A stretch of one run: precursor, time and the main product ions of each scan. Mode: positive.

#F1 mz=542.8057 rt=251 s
(119.0794,12.7)
(169.1319,8.7)
(177.1017,7.1)
(185.0915,8.9)
(195.0744,8.2)
(197.1303,13.2)
(201.1175,8.3)
(229.1533,18.9)
(230.1140,22.8)
(263.1379,43.7)
(296.1987,25.0)
(297.1977,7.1)
(298.1731,7.3)
(331.1638,21.4)
(360.1909,100.0)
(361.1902,26.6)
(395.2661,10.7)
(527.2846,7.1)

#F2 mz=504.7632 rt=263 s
(120.0793,46.7)
(130.0854,26.5)
(136.0744,100.0)
(137.0800,35.3)
(217.1315,27.1)
(229.1537,51.6)
(235.1442,78.8)
(235.1869,27.8)
(244.1247,29.1)
(263.1371,40.5)
(289.1271,27.4)
(291.1555,30.1)
(302.2080,26.1)
(327.1538,27.4)
(373.6931,51.6)
(374.2189,33.7)
(406.2089,38.2)
(503.2557,46.4)

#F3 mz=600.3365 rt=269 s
(116.0696,28.2)
(136.0717,22.9)
(166.0955,18.7)
(226.1103,18.7)
(227.1058,22.0)
(227.1720,25.6)
(229.1549,34.1)
(243.1310,17.6)
(286.1801,23.4)
(316.1635,22.5)
(330.1654,20.7)
(344.1776,20.5)
(344.2174,18.1)
(360.1906,100.0)
(361.1964,26.9)
(473.2638,17.0)
(584.3324,17.4)
(598.3430,33.3)

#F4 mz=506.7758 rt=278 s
(120.0782,21.0)
(351.6789,51.9)
(352.1815,23.8)
(396.7141,15.0)
(402.2145,21.7)
(402.7057,15.3)
(413.2674,12.5)
(425.2102,100.0)
(425.7153,77.3)
(426.7207,13.9)
(447.2216,13.2)
(447.7269,25.6)
(481.7526,93.0)
(482.2567,43.0)
(483.2602,15.3)
(503.7664,23.1)
(504.2663,20.9)
(504.7635,20.8)

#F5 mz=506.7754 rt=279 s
(120.0794,22.1)
(255.1103,18.9)
(283.1157,22.1)
(298.1656,18.9)
(317.6966,25.8)
(351.6783,48.5)
(425.2104,100.0)
(425.7101,85.3)
(447.2281,19.5)
(450.2310,17.0)
(473.2744,17.4)
(481.7488,81.1)
(482.2578,27.7)
(483.7525,18.7)
(484.7595,33.8)
(503.7659,21.9)
(504.2679,50.0)
(506.7774,24.8)

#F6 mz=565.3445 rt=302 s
(94.9063,7.1)
(135.0035,7.9)
(159.1473,6.5)
(198.0862,7.2)
(199.1003,7.0)
(202.1074,6.4)
(222.9915,7.3)
(224.1240,6.3)
(236.1398,7.8)
(249.1296,6.7)
(271.1521,6.5)
(294.1226,8.5)
(294.1669,100.0)
(295.1664,27.7)
(296.1786,21.9)
(359.6765,7.0)
(377.8965,9.0)
(520.3330,6.7)

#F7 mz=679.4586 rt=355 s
(162.0470,7.8)
(188.0982,11.4)
(202.0509,9.4)
(233.0532,8.9)
(317.1199,8.8)
(328.8666,8.8)
(331.9453,7.7)
(355.2191,9.4)
(393.1577,9.4)
(519.0143,13.8)
(528.8155,8.8)
(560.6030,8.1)
(585.2057,9.1)
(597.8787,8.8)
(616.8232,8.1)
(622.8564,8.1)
(633.1036,10.0)
(679.4622,100.0)

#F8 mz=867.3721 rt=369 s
(109.1481,1.4)
(167.1859,1.4)
(260.0430,1.4)
(264.0979,1.5)
(356.9966,1.3)
(371.2859,1.3)
(437.1932,10.9)
(438.1958,3.2)
(452.2726,1.4)
(453.1044,1.5)
(453.1667,100.0)
(453.4426,1.4)
(454.1701,24.6)
(455.1689,9.8)
(456.1693,2.7)
(457.1939,1.5)
(467.4422,1.4)
(641.1661,1.5)

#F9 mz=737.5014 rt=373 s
(129.1031,10.1)
(131.0393,9.9)
(187.9944,10.7)
(239.1559,12.6)
(332.1731,8.4)
(348.8481,8.5)
(358.2712,9.3)
(386.2465,8.8)
(437.0547,8.8)
(437.1909,100.0)
(438.1942,37.0)
(449.9488,9.6)
(467.4812,11.4)
(541.9792,9.8)
(629.1276,8.7)
(643.2875,9.0)
(733.5653,9.3)
(737.4982,88.4)

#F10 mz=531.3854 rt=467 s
(129.0897,9.1)
(142.9759,9.4)
(183.8960,9.4)
(211.1251,8.3)
(223.1519,10.0)
(266.9588,7.6)
(291.1521,7.4)
(301.1273,9.6)
(322.0098,7.0)
(352.0303,7.2)
(379.3317,7.4)
(379.9708,8.3)
(387.2126,7.8)
(437.0886,7.0)
(437.1883,8.5)
(464.6922,8.1)
(487.3397,7.4)
(531.3877,100.0)

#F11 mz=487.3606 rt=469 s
(119.0843,8.4)
(137.0668,5.3)
(147.1729,7.1)
(166.0876,5.6)
(169.0055,8.0)
(174.1272,8.3)
(199.1308,5.6)
(204.9174,5.0)
(208.8949,7.0)
(211.7722,6.7)
(311.9648,6.3)
(340.8004,5.9)
(342.8808,6.0)
(379.8421,5.1)
(443.2896,5.0)
(463.4321,7.7)
(483.2658,7.4)
(487.3596,100.0)

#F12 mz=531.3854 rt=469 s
(90.9472,9.9)
(117.0904,9.4)
(127.0826,11.2)
(178.9741,9.8)
(202.0420,11.4)
(217.1433,9.4)
(239.0512,10.7)
(242.2789,9.8)
(253.1046,10.3)
(260.1103,10.3)
(267.0492,9.4)
(290.1415,13.7)
(291.2261,10.3)
(325.2349,10.1)
(332.8797,11.4)
(334.9539,9.8)
(349.1786,9.2)
(531.3826,100.0)

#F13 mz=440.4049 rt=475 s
(99.0782,63.4)
(123.1141,41.9)
(133.1026,44.1)
(166.1597,60.2)
(169.9790,67.7)
(181.1138,41.9)
(212.9953,52.7)
(248.8913,82.8)
(250.9686,49.5)
(260.1205,64.5)
(274.9429,47.3)
(283.2595,74.2)
(300.2897,45.2)
(304.0286,58.1)
(309.1978,54.8)
(334.1584,51.6)
(340.3216,100.0)
(341.3336,43.0)

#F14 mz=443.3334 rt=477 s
(131.0052,12.8)
(131.0211,8.1)
(140.0716,9.6)
(147.1127,11.6)
(159.1171,13.4)
(184.0791,9.2)
(209.0819,8.1)
(260.1170,11.6)
(277.1456,8.3)
(301.2857,10.6)
(308.2125,10.0)
(326.1788,11.6)
(328.1996,8.3)
(341.3221,15.9)
(353.1685,9.2)
(372.8123,7.9)
(441.3543,11.0)
(443.3328,100.0)

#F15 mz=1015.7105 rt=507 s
(298.9507,8.8)
(354.9452,9.6)
(357.8763,9.1)
(364.7307,9.3)
(440.9034,8.8)
(457.1418,9.8)
(465.3475,10.2)
(513.9989,11.4)
(519.2584,12.5)
(576.1853,12.1)
(622.3349,12.1)
(685.4356,100.0)
(686.2440,11.1)
(686.4413,88.4)
(687.4403,40.2)
(727.4648,10.0)
(880.6561,11.8)
(921.7477,10.0)

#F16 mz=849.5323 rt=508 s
(171.0405,13.0)
(183.1202,14.5)
(269.8636,10.9)
(270.9816,11.1)
(299.2561,15.6)
(313.9380,13.2)
(353.2609,19.1)
(378.2943,10.3)
(465.3604,13.2)
(507.1622,10.3)
(516.3632,10.5)
(519.2586,100.0)
(519.3655,19.3)
(520.2665,29.2)
(521.2399,10.7)
(523.0614,10.7)
(692.9731,12.6)
(849.5278,10.9)

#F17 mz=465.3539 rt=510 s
(102.0904,10.8)
(106.9639,7.1)
(134.1016,8.8)
(163.1949,6.9)
(168.9745,8.1)
(273.1125,7.9)
(311.2868,7.2)
(315.1716,8.8)
(321.3566,7.5)
(326.9004,7.4)
(336.8666,8.5)
(353.2237,12.0)
(355.2369,7.8)
(368.3536,15.3)
(377.1772,7.1)
(408.0691,9.2)
(463.3635,7.5)
(465.3542,100.0)

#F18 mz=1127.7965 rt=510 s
(237.0483,4.0)
(341.7478,4.3)
(353.2732,3.9)
(443.3983,3.7)
(463.7359,3.6)
(465.2611,5.3)
(465.3513,100.0)
(466.1835,3.7)
(466.3575,31.8)
(466.4286,5.4)
(467.3585,13.2)
(467.4291,3.9)
(480.1025,3.8)
(578.5156,3.8)
(622.8549,3.7)
(685.4283,6.0)
(686.4328,3.9)
(799.4885,3.9)

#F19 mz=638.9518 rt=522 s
(110.0055,11.3)
(113.0623,12.9)
(137.1088,15.4)
(213.1806,12.1)
(215.1414,15.2)
(239.0452,12.7)
(273.1883,14.0)
(309.2776,14.6)
(337.0257,11.5)
(355.9044,12.3)
(369.7936,11.5)
(384.1200,14.0)
(393.0869,14.0)
(581.2418,83.2)
(582.2410,32.4)
(636.8997,17.2)
(637.3019,100.0)
(637.3575,20.1)

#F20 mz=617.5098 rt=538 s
(87.0430,8.9)
(149.0966,8.9)
(200.1113,7.4)
(209.0762,8.0)
(263.1783,8.1)
(282.8103,7.8)
(303.8585,10.1)
(341.1900,7.4)
(343.2162,7.6)
(366.7724,8.1)
(384.1476,9.3)
(384.2294,7.6)
(528.3693,8.3)
(572.3934,7.4)
(614.1348,7.6)
(615.3691,8.4)
(615.5840,16.9)
(617.5135,100.0)

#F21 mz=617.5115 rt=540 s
(121.1085,18.4)
(173.1323,13.2)
(184.0741,10.8)
(184.8864,16.4)
(203.1263,15.8)
(233.0868,14.0)
(250.1726,10.2)
(274.0308,14.5)
(316.2711,11.2)
(321.1474,13.4)
(335.2570,13.4)
(379.2817,11.9)
(420.8549,12.7)
(562.0258,12.3)
(574.1173,11.0)
(600.2195,10.6)
(615.5731,33.1)
(617.5101,100.0)

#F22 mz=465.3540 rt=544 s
(89.0594,8.9)
(98.9811,9.0)
(162.0923,8.3)
(184.8919,12.1)
(199.9875,9.2)
(217.0527,8.2)
(217.9704,10.1)
(268.8391,11.9)
(278.1924,8.3)
(324.1999,9.0)
(327.2135,8.5)
(353.2301,37.6)
(364.2601,8.0)
(401.2952,10.8)
(462.8978,8.5)
(463.1672,11.2)
(463.2528,9.4)
(465.3552,100.0)

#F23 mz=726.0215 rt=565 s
(101.0967,4.2)
(175.1291,8.9)
(186.1229,8.2)
(186.8867,4.4)
(215.1434,8.4)
(244.1664,8.3)
(255.1712,4.3)
(263.1847,4.9)
(273.1819,4.8)
(408.2986,4.7)
(589.4502,5.1)
(591.5060,4.6)
(647.7728,4.4)
(663.4553,4.8)
(670.6328,4.1)
(685.4329,100.0)
(686.4362,55.6)
(687.4393,13.0)

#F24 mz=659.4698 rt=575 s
(177.1142,11.1)
(184.8921,12.6)
(191.1725,12.2)
(260.1653,10.3)
(311.2986,10.1)
(328.2756,10.9)
(345.7698,10.5)
(473.9902,9.6)
(486.0765,12.8)
(495.2659,100.0)
(496.1252,12.4)
(496.2614,12.8)
(549.8528,9.9)
(551.3268,24.2)
(552.3388,17.8)
(567.3113,10.3)
(607.3867,25.0)
(659.4664,52.9)

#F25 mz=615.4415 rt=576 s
(89.0557,9.1)
(142.0928,12.4)
(162.0448,9.1)
(184.8892,15.9)
(193.0072,10.5)
(215.0803,10.0)
(217.1142,9.6)
(284.8075,11.3)
(331.1703,11.3)
(352.7987,15.9)
(389.2607,12.8)
(434.8093,11.1)
(448.9669,11.1)
(495.3634,10.4)
(536.9143,9.4)
(577.5126,10.0)
(595.1396,11.1)
(615.4413,100.0)

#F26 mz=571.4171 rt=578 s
(105.0706,7.2)
(145.0991,7.8)
(185.8906,7.8)
(203.0918,8.9)
(215.1298,8.9)
(261.0347,8.1)
(266.1827,7.5)
(283.1647,8.1)
(285.8102,7.4)
(309.0366,11.3)
(313.3007,8.0)
(342.7621,7.7)
(346.7867,6.9)
(347.1829,10.1)
(512.2561,8.9)
(569.3118,8.7)
(569.5548,7.5)
(571.4147,100.0)

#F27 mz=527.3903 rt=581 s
(143.0136,12.5)
(158.9615,12.5)
(175.0834,11.8)
(185.8905,13.9)
(205.1252,10.3)
(267.1142,12.0)
(284.1522,10.6)
(327.1414,13.9)
(340.3309,10.8)
(371.1672,11.0)
(417.3457,12.4)
(420.0752,10.1)
(433.3718,10.6)
(440.1064,13.1)
(488.2739,10.1)
(524.8220,10.6)
(525.2820,17.3)
(527.3854,100.0)

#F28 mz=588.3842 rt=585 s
(99.0782,15.0)
(162.9136,14.2)
(175.1311,18.0)
(199.1267,30.1)
(222.1256,21.0)
(250.8584,15.8)
(268.2075,18.8)
(313.2695,14.2)
(353.2360,14.2)
(402.9581,14.8)
(406.2770,15.8)
(414.7635,14.2)
(461.8040,16.9)
(519.2046,14.8)
(549.4613,15.8)
(565.3954,16.9)
(570.3146,15.0)
(588.3894,100.0)

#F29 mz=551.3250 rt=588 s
(117.0863,11.2)
(135.1166,11.2)
(177.1016,10.0)
(189.0863,8.8)
(191.0214,11.4)
(238.8794,11.4)
(279.2179,9.8)
(300.8029,9.7)
(312.6678,9.0)
(335.1836,10.2)
(357.0082,8.3)
(368.8044,9.0)
(384.1943,8.6)
(391.2751,16.2)
(474.2625,9.1)
(491.0281,9.5)
(549.4830,9.3)
(551.3243,100.0)

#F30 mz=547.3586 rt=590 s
(156.0476,7.5)
(156.8458,7.6)
(157.0832,49.2)
(158.0878,8.0)
(171.0104,7.5)
(175.0336,7.6)
(214.0844,10.4)
(246.1137,7.6)
(255.1521,7.6)
(301.1372,23.7)
(315.9878,8.1)
(413.2642,100.0)
(413.3045,9.0)
(414.2720,12.6)
(415.2791,9.5)
(477.3151,7.3)
(507.4040,7.6)
(531.4376,8.8)

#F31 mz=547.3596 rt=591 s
(157.0823,100.0)
(158.0906,16.8)
(185.8906,14.7)
(189.0150,15.0)
(209.1624,14.7)
(262.1504,11.6)
(275.0579,12.9)
(301.1387,19.0)
(303.1484,11.8)
(347.1718,14.7)
(350.3051,16.8)
(391.2832,14.1)
(398.8419,13.1)
(413.2666,71.0)
(414.2658,47.9)
(414.9290,13.6)
(490.9090,13.8)
(545.3351,14.5)

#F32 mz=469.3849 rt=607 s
(102.0906,9.8)
(123.1139,6.0)
(133.0839,8.0)
(149.1268,6.0)
(155.0856,7.8)
(159.1196,7.1)
(162.0468,9.8)
(175.0336,7.6)
(200.9502,6.5)
(285.8305,6.4)
(291.3656,6.8)
(340.2102,6.2)
(369.2245,8.2)
(394.0645,7.6)
(425.2497,9.0)
(429.3137,6.8)
(467.2106,8.6)
(469.3865,100.0)

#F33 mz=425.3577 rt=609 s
(73.0278,15.8)
(90.0206,12.1)
(94.0887,11.8)
(107.0811,10.4)
(127.0848,11.6)
(184.8930,14.7)
(227.0017,8.7)
(244.1310,13.2)
(310.2257,12.3)
(325.3210,10.4)
(423.3779,10.4)
(425.3565,100.0)

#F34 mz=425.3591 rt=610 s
(80.9497,7.0)
(149.9281,5.9)
(162.0546,7.1)
(170.0309,5.9)
(176.1481,6.1)
(184.8867,14.8)
(211.0183,7.6)
(223.9991,5.2)
(280.1891,5.4)
(295.2334,9.5)
(308.6702,7.6)
(323.9570,5.9)
(361.1296,5.9)
(366.3237,5.3)
(389.1593,5.5)
(389.1906,5.2)
(415.3185,6.7)
(425.3591,100.0)

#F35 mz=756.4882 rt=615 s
(87.0428,19.2)
(88.0603,13.1)
(99.0769,11.6)
(117.0969,11.1)
(145.0825,18.5)
(157.1170,11.0)
(200.1206,31.4)
(203.1237,29.2)
(204.1297,10.5)
(233.1750,14.8)
(258.1568,11.3)
(285.7090,11.6)
(319.2111,12.3)
(398.9961,10.0)
(418.2880,12.1)
(486.3206,10.0)
(754.5204,14.5)
(756.4886,100.0)

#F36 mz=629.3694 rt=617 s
(87.9818,9.5)
(154.0297,8.3)
(176.0627,6.9)
(184.8939,8.6)
(208.8857,6.5)
(233.1856,7.3)
(268.9620,6.7)
(269.0305,7.4)
(343.0050,6.5)
(353.8212,7.4)
(367.3346,7.3)
(371.1609,6.6)
(533.0729,7.8)
(543.3666,6.9)
(544.3558,6.9)
(563.4600,19.3)
(573.4807,6.6)
(629.3691,100.0)

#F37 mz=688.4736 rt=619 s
(115.0770,14.5)
(190.9018,12.4)
(211.0926,10.2)
(251.0893,20.9)
(299.1219,11.4)
(308.1486,25.2)
(332.2122,10.2)
(356.7106,9.7)
(496.3538,9.9)
(551.5020,16.1)
(575.5066,9.9)
(578.5102,11.1)
(628.4517,15.0)
(671.0792,10.4)
(685.4327,43.4)
(686.1227,10.8)
(686.4424,38.5)
(688.4695,100.0)

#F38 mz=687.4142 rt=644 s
(90.9758,5.4)
(109.1089,5.7)
(133.0657,5.7)
(182.8918,5.7)
(193.0406,5.4)
(308.1465,5.6)
(314.2026,5.8)
(396.3214,5.7)
(423.2683,5.8)
(551.0328,5.6)
(575.4910,6.1)
(617.5048,35.5)
(618.5081,14.5)
(619.5138,6.4)
(645.3619,5.4)
(684.6262,7.9)
(685.4334,21.1)
(687.4155,100.0)

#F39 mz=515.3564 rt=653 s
(176.0661,23.4)
(176.9535,18.8)
(182.8917,16.6)
(193.0432,21.2)
(226.9460,20.3)
(242.9306,17.5)
(243.9324,16.3)
(270.8181,16.0)
(289.1708,18.2)
(290.8161,23.1)
(324.0353,16.9)
(393.2126,15.7)
(445.8176,15.4)
(471.3534,19.4)
(499.4735,19.1)
(512.4034,19.7)
(513.5178,15.4)
(515.3536,100.0)

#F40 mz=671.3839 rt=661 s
(87.0636,10.0)
(117.0887,9.2)
(121.1042,8.2)
(140.0814,8.1)
(158.9894,8.7)
(176.0665,8.7)
(226.9511,22.7)
(246.1299,8.4)
(268.1167,8.9)
(313.1643,9.4)
(313.1925,8.7)
(344.9462,8.7)
(474.0212,8.1)
(554.7075,8.5)
(656.5773,8.2)
(668.6671,9.2)
(669.4283,19.2)
(671.3846,100.0)

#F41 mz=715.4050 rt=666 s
(132.1016,16.6)
(158.9663,14.5)
(164.0111,13.6)
(176.0683,17.5)
(217.9230,13.4)
(242.8929,16.8)
(379.7372,13.8)
(497.2777,20.5)
(591.4954,12.5)
(645.5219,13.0)
(647.4296,16.6)
(648.4141,14.9)
(669.4014,100.0)
(669.9058,13.6)
(669.9727,12.7)
(670.4048,30.0)
(712.4589,13.4)
(713.4622,14.7)

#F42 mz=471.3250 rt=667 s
(166.0927,11.1)
(216.9266,9.7)
(219.1016,13.0)
(227.1694,11.9)
(232.9738,15.5)
(258.7559,13.6)
(259.0278,16.9)
(275.8958,8.3)
(385.2817,15.2)
(387.9906,10.8)
(412.2321,15.2)
(427.2520,11.9)
(456.2067,19.1)
(457.5239,10.2)
(469.3007,10.8)
(469.3394,11.4)
(469.3834,12.7)
(471.3299,100.0)

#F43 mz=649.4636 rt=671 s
(151.0473,15.1)
(176.0644,14.7)
(204.9889,14.7)
(213.0755,21.7)
(216.9209,14.5)
(218.9284,12.9)
(242.2805,14.7)
(304.1620,13.6)
(323.0129,13.6)
(346.8536,15.1)
(365.1867,14.0)
(536.3196,21.9)
(537.3369,13.8)
(543.0354,13.4)
(590.4452,12.9)
(646.4135,22.6)
(647.4422,100.0)
(649.4665,94.5)

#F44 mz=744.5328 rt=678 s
(87.0447,14.0)
(135.0010,16.6)
(160.0310,14.7)
(169.0443,12.5)
(189.0260,16.0)
(219.8997,17.0)
(226.9543,12.3)
(227.9581,14.7)
(260.1263,13.8)
(271.1254,13.0)
(308.1512,27.9)
(363.1739,12.5)
(374.2835,12.5)
(533.0009,15.1)
(606.5071,12.3)
(742.5223,29.2)
(742.6597,14.5)
(744.5414,100.0)

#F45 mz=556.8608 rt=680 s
(134.0143,27.5)
(135.0001,30.7)
(157.2070,27.5)
(159.9632,34.9)
(184.8864,38.1)
(213.0181,38.1)
(216.9215,100.0)
(226.9509,89.9)
(284.8102,28.6)
(284.9706,34.4)
(286.0152,38.1)
(323.9422,30.2)
(345.0305,29.6)
(355.1474,33.3)
(389.9355,30.7)
(514.3098,36.5)
(524.3214,29.6)
(554.8675,29.1)

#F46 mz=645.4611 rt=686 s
(117.0923,23.0)
(133.0835,16.9)
(176.0614,32.6)
(177.1143,16.9)
(243.2832,20.1)
(312.0309,17.6)
(342.9132,27.8)
(374.1635,17.2)
(395.8094,17.9)
(470.6918,16.9)
(477.3788,16.9)
(511.9937,16.9)
(512.9522,18.5)
(577.4708,100.0)
(578.4772,72.9)
(587.4216,24.3)
(589.3711,19.8)
(643.6116,17.6)

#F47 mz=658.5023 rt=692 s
(90.9759,10.4)
(150.9255,11.2)
(158.9622,34.3)
(216.9195,14.5)
(218.0796,10.7)
(218.9239,11.9)
(225.0688,10.7)
(226.9520,36.3)
(231.0943,10.6)
(250.8683,11.1)
(252.8731,13.8)
(270.8417,11.9)
(357.1406,10.0)
(384.8581,14.4)
(433.2451,17.8)
(546.3840,11.1)
(656.4933,13.7)
(658.5036,100.0)

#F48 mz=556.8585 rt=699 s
(131.1665,22.4)
(158.9607,29.8)
(176.0666,24.5)
(204.0530,26.5)
(216.9218,78.4)
(218.9202,42.8)
(226.9514,100.0)
(228.9585,22.9)
(229.0012,26.9)
(242.8526,24.9)
(266.8932,26.5)
(274.1054,21.2)
(284.0145,24.9)
(294.9865,25.7)
(354.8995,22.9)
(360.1846,33.1)
(420.0095,28.6)
(554.3658,23.7)

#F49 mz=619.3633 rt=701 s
(78.0970,13.2)
(158.9626,17.3)
(199.1218,10.6)
(200.9550,9.8)
(226.9549,12.7)
(231.1502,10.1)
(321.8620,9.9)
(335.9543,8.9)
(358.2775,9.3)
(420.2655,9.4)
(535.8856,9.9)
(557.0147,10.3)
(563.3807,10.3)
(579.0020,10.6)
(616.5740,17.5)
(617.4025,9.1)
(617.4919,13.2)
(619.3625,100.0)

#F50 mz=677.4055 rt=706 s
(80.9476,10.0)
(123.0431,14.0)
(158.9613,11.8)
(163.1161,14.4)
(175.1358,13.8)
(184.1354,15.1)
(264.9900,9.8)
(268.9527,15.8)
(295.1504,12.2)
(305.1794,10.7)
(349.2299,16.4)
(547.0158,11.3)
(567.3190,9.8)
(611.3875,10.7)
(640.9186,10.0)
(675.4626,15.3)
(675.5603,12.4)
(677.4095,100.0)

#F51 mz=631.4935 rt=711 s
(90.9806,13.4)
(158.9636,15.9)
(226.9532,19.5)
(398.9805,12.0)
(418.2502,34.2)
(419.2553,16.2)
(474.3115,100.0)
(475.3139,28.8)
(475.3700,15.2)
(476.3209,16.6)
(530.3759,64.6)
(531.3760,34.2)
(532.3746,12.4)
(585.3926,16.7)
(586.4335,82.4)
(587.4448,36.2)
(588.4522,20.1)
(629.0821,10.8)

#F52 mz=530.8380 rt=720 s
(158.9628,29.4)
(162.0491,14.6)
(172.9739,12.6)
(175.0324,22.8)
(206.1646,12.8)
(216.9224,23.3)
(226.9485,100.0)
(256.9572,12.6)
(323.0355,15.1)
(328.9506,13.7)
(333.9486,13.2)
(342.2460,17.3)
(393.2532,13.5)
(394.8765,27.2)
(404.1250,14.6)
(516.4908,13.5)
(529.3069,13.2)
(530.8385,12.6)

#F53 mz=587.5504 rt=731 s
(90.9794,12.2)
(158.9664,12.2)
(159.9913,11.2)
(176.0650,18.7)
(184.8924,13.1)
(190.9722,11.7)
(216.9212,42.4)
(218.9210,10.7)
(226.9512,18.9)
(314.0410,10.8)
(316.0664,10.7)
(363.0025,13.6)
(381.9541,11.5)
(460.3193,13.7)
(584.9091,12.5)
(585.4429,14.3)
(585.5698,12.2)
(587.5459,100.0)

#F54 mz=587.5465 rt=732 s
(90.9752,11.9)
(152.1538,13.8)
(158.9631,13.2)
(160.0339,12.1)
(172.0640,12.1)
(175.0285,12.5)
(216.9241,41.6)
(226.9501,23.9)
(245.0984,12.1)
(284.2634,11.7)
(324.9023,11.7)
(346.7872,11.7)
(389.7910,11.9)
(539.8302,15.8)
(565.3766,11.5)
(585.4409,12.1)
(585.5313,21.6)
(587.5455,100.0)

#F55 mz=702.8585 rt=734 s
(70.9381,13.1)
(115.0728,14.9)
(121.8663,13.9)
(158.9625,17.3)
(162.0427,11.5)
(171.0975,12.3)
(176.0672,10.9)
(200.1251,10.9)
(226.9485,100.0)
(238.0042,11.3)
(261.1597,10.9)
(279.1279,13.3)
(362.9267,15.9)
(388.8525,11.3)
(439.9433,11.1)
(462.7775,11.9)
(513.2729,12.3)
(699.4234,12.5)

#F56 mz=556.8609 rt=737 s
(158.9616,36.9)
(158.9819,20.2)
(203.1313,27.7)
(216.9226,100.0)
(217.9271,24.1)
(218.9214,21.6)
(226.9550,86.2)
(284.9113,20.2)
(288.9382,19.2)
(352.8932,23.4)
(362.9157,21.3)
(421.7900,21.3)
(439.0160,21.3)
(509.5091,19.9)
(514.9476,22.0)
(531.9712,19.9)
(554.4460,25.9)
(554.8575,23.8)

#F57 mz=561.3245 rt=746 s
(158.9619,9.0)
(162.0537,18.1)
(192.0338,8.4)
(218.9177,23.4)
(226.9506,22.2)
(230.2183,8.8)
(234.9630,10.5)
(257.0803,8.6)
(282.8741,9.9)
(308.9077,8.6)
(488.3715,9.9)
(515.3180,13.6)
(517.3110,8.6)
(558.4312,9.0)
(559.3812,45.2)
(559.5156,100.0)
(559.5840,9.0)
(561.3212,69.7)

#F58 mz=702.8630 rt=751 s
(158.9634,19.9)
(177.0707,16.3)
(205.0837,18.5)
(216.9223,14.1)
(224.0594,14.1)
(226.9502,100.0)
(238.8928,13.4)
(247.1202,19.7)
(294.9408,15.6)
(298.0201,16.1)
(312.9224,13.9)
(362.9247,18.9)
(430.9180,15.3)
(526.9722,13.9)
(645.3744,16.3)
(661.4344,20.4)
(686.4662,14.4)
(698.9536,21.1)

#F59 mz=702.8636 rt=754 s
(157.1227,13.6)
(158.9622,11.8)
(181.9550,13.2)
(190.9502,13.2)
(216.9227,22.6)
(226.9511,100.0)
(228.1451,11.8)
(296.8996,13.2)
(301.1657,12.9)
(309.1213,15.8)
(328.9103,13.6)
(362.9255,24.8)
(465.2929,12.1)
(645.3645,21.1)
(646.3735,21.5)
(665.3731,14.7)
(687.0063,12.1)
(700.4669,14.0)

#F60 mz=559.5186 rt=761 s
(114.0797,15.2)
(162.0601,15.4)
(184.9845,12.4)
(185.1333,11.7)
(216.9240,40.2)
(218.9203,12.0)
(219.1174,12.6)
(226.9490,12.6)
(242.8479,21.4)
(252.9668,12.2)
(284.8275,12.4)
(352.9756,11.7)
(359.2216,13.6)
(469.3074,15.4)
(515.3264,16.1)
(516.3239,13.8)
(556.5546,15.9)
(559.5187,100.0)

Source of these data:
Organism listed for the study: Homo sapiens
Acquired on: maXis
Preparation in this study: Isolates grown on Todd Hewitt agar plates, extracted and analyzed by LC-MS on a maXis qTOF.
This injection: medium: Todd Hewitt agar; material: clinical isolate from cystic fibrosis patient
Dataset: CF Strains Todd Hewitt Agar
